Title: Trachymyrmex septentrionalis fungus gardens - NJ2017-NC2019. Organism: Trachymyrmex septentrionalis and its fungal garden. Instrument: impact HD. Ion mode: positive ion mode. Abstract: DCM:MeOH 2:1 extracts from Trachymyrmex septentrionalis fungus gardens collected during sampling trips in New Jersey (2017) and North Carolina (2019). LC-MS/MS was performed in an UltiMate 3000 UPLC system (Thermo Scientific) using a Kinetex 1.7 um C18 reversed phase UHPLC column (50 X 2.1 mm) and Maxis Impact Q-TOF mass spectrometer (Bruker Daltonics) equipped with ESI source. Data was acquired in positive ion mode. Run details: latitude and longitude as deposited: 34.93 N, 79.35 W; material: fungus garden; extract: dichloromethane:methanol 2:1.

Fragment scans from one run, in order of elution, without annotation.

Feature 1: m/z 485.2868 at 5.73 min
**STRONG** 483.305; 149.074; 134.080; 133.077; 91.025
**WEAK** 482.366; 171.081; 153.068; 150.076; 147.058; 127.051; 125.071; 111.053; 105.041; 93.040; 85.035

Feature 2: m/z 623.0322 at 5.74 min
**STRONG** 623.031; 620.443; 558.015; 540.004; 477.985; 475.990; 455.982; 415.965; 413.970; 393.964; 331.944
**WEAK** 619.441; 541.006; 478.984; 457.979; 373.960; 353.949; 351.953; 333.940; 289.932; 287.934

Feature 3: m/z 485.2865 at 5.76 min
**STRONG** 483.304; 149.073; 134.081; 133.077; 91.024
**WEAK** 189.093; 171.081; 153.069; 150.077; 147.058; 127.051; 125.072; 111.053; 109.037; 107.059; 105.042; 85.035

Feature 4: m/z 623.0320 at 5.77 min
**STRONG** 623.031; 558.016; 540.004; 477.986; 475.990; 455.982; 427.352; 415.968; 413.971; 393.964
**WEAK** 620.443; 619.439; 541.009; 457.979; 409.340; 399.357; 381.346; 351.951; 331.943; 291.926; 290.918; 289.931

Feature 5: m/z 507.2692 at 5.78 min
**STRONG** 507.269
**WEAK** 505.335; 505.291; 303.217; 203.163; 179.121; 137.106; 133.062; 93.041

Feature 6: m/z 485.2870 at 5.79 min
**STRONG** 483.304; 482.330; 470.334; 469.327; 423.320; 149.073; 134.081; 133.077; 91.024
**WEAK** 482.293; 424.323; 305.146; 285.169; 189.105; 187.126; 153.069; 147.059; 137.108; 111.054; 109.074; 93.040; 79.022

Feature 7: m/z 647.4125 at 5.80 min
**STRONG** 647.414; 585.413; 184.054
**WEAK** 645.431; 644.404; 629.412; 586.416; 353.159; 335.212; 333.194; 317.196; 315.185; 299.192; 287.189; 284.317; 271.190; 269.180; 253.180; 247.115; 197.114; 187.094; 121.076

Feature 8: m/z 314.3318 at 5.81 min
**STRONG** 314.332; 296.319
**WEAK** 297.323; 256.251; 187.092; 173.075; 171.064; 159.060; 149.074; 147.057; 133.080; 114.100; 85.070; 71.053; 58.032

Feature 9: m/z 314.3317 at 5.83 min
**STRONG** 314.331; 296.320
**WEAK** 297.324; 282.304; 187.095; 173.076; 170.170; 147.093; 147.058; 128.118; 114.101; 85.071; 71.052; 58.030

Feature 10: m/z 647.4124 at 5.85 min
**STRONG** 647.416; 645.445; 645.400; 644.408; 585.415; 333.198; 317.202; 315.186; 299.192; 271.193; 269.177; 253.180; 247.117; 211.128; 189.147; 184.053; 173.111; 159.097; 149.071; 121.077
**WEAK** 335.212; 185.114

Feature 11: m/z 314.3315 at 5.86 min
**STRONG** 314.332; 296.320
**WEAK** 297.322; 296.286; 282.303; 187.092; 149.076; 147.058; 131.063; 128.118; 114.101; 85.070; 62.025; 58.031

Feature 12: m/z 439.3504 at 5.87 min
**STRONG** 437.189; 249.169; 205.178; 204.166; 203.162; 201.147; 191.161; 189.144; 175.128; 163.127; 161.111; 149.109; 147.094; 137.109; 135.093; 133.077; 123.091; 121.076; 119.060; 109.073; 107.058; 95.057

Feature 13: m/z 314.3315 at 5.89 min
**STRONG** 314.331; 296.320
**WEAK** 298.330; 297.322; 256.249; 187.091; 149.075; 142.136; 114.101; 100.086; 85.070; 71.052; 62.030; 58.031

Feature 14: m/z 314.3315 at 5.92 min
**STRONG** 314.331; 296.320
**WEAK** 312.353; 298.325; 297.322; 282.304; 269.181; 266.271; 256.252; 213.110; 199.097; 187.093; 185.078; 175.093; 161.076; 157.081; 149.071; 147.056; 131.062; 98.032; 71.053; 58.032

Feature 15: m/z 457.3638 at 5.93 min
**STRONG** 412.356; 411.356; 315.221; 297.246; 231.195; 203.162; 192.165; 191.161; 189.144; 177.145; 173.111; 163.127; 161.111; 149.111; 147.094; 135.094; 133.077; 121.075; 119.059; 109.074; 107.058; 95.057

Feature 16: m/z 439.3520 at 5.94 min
**STRONG** 205.178; 204.166; 203.162; 201.146; 192.163; 191.161; 189.145; 175.128; 161.111; 149.110; 147.094; 135.093; 133.076; 121.075; 119.059; 109.073; 107.058; 95.056
**WEAK** 249.169; 163.127; 153.069; 123.091

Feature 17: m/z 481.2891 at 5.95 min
**STRONG** 481.288; 356.219; 355.216
**WEAK** 479.352; 479.307; 374.227; 373.228; 207.080; 168.043; 147.058

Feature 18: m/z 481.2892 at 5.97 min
**STRONG** 481.289; 356.219; 355.216
**WEAK** 479.345; 479.307; 479.265; 374.225; 373.223; 357.224; 207.082; 168.046; 147.056; 140.049

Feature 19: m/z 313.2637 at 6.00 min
**STRONG** 313.262; 311.332; 296.320; 209.124; 187.092; 183.118; 163.091; 153.104; 149.071; 147.055; 109.075; 95.058

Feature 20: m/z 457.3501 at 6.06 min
**STRONG** 457.349; 455.347; 439.354; 437.336; 421.344
**WEAK** 440.356; 422.342; 203.160; 189.146; 187.131; 175.130; 173.110; 161.111; 159.095; 149.109; 149.077; 137.109; 123.090; 121.075; 119.059; 109.075; 107.059

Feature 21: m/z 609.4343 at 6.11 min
**STRONG** 607.256; 429.365; 412.361; 411.357; 394.348; 393.345; 383.361; 253.182; 173.112; 159.095; 157.079; 147.094; 145.078
**WEAK** 239.165; 185.113; 175.092; 171.096; 161.112; 149.110; 133.077; 123.093; 95.057

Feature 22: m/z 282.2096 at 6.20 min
**STRONG** 282.209; 211.118; 135.077; 134.072
**WEAK** 212.128; 210.108

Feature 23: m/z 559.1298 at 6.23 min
**STRONG** 559.128; 557.392; 556.407
**WEAK** 539.381; 538.381; 521.314; 357.057; 356.067; 355.059; 315.082; 313.259; 301.047; 300.050; 283.253; 227.026; 225.028; 145.076; 136.015; 131.062; 118.060; 107.058; 95.056

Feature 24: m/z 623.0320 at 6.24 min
**STRONG** 623.031; 558.014; 541.006; 540.004; 477.985; 475.989; 455.983; 415.967; 413.970; 393.964; 331.945
**WEAK** 478.983; 457.977; 395.959; 373.957; 353.948; 351.951; 333.940; 290.915; 289.930; 269.924; 125.965

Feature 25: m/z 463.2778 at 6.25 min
**STRONG** 463.278; 356.220; 355.216
**WEAK** 461.353; 461.304; 425.336; 373.230; 223.047; 213.150; 199.129; 197.116; 175.128; 170.060; 165.068; 147.092; 137.107; 131.062; 131.020; 123.091; 121.075; 119.058; 109.075

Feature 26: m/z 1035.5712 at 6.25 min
**STRONG** 1035.572; 1033.667; 1004.586; 1003.582; 1002.575; 971.584; 970.584; 969.576; 936.590; 766.427; 732.426; 694.365; 637.295; 565.312; 562.268; 561.262; 545.267; 528.266; 489.207; 449.170; 341.109; 259.157

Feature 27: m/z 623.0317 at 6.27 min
**STRONG** 623.032; 558.014; 541.008; 540.004; 477.985; 475.990; 455.983; 415.966; 413.971; 393.964; 331.944
**WEAK** 457.978; 395.958; 373.956; 353.947; 351.950; 329.949; 311.937; 291.927; 289.932; 287.935

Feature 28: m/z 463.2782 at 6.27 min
**STRONG** 463.277; 356.219; 355.215
**WEAK** 461.355; 461.317; 427.350; 425.347; 374.235; 373.224; 227.166; 189.145; 173.076; 168.043; 161.110; 159.095; 145.079; 133.076; 131.023; 119.059; 110.032; 109.074; 105.042

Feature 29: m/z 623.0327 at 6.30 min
**STRONG** 623.032; 558.016; 541.008; 540.005; 477.986; 475.991; 455.983; 415.966; 413.970; 393.964; 331.945
**WEAK** 478.982; 457.980; 353.949; 351.951; 333.940; 289.933; 287.937; 269.924

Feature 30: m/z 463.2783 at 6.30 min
**STRONG** 463.278; 355.216; 168.045; 140.046
**WEAK** 461.301; 460.378; 460.299; 443.347; 388.311; 373.226; 357.231; 356.218; 305.209; 163.128; 159.094; 149.075; 147.093; 145.078; 133.077; 123.091; 109.074; 109.038
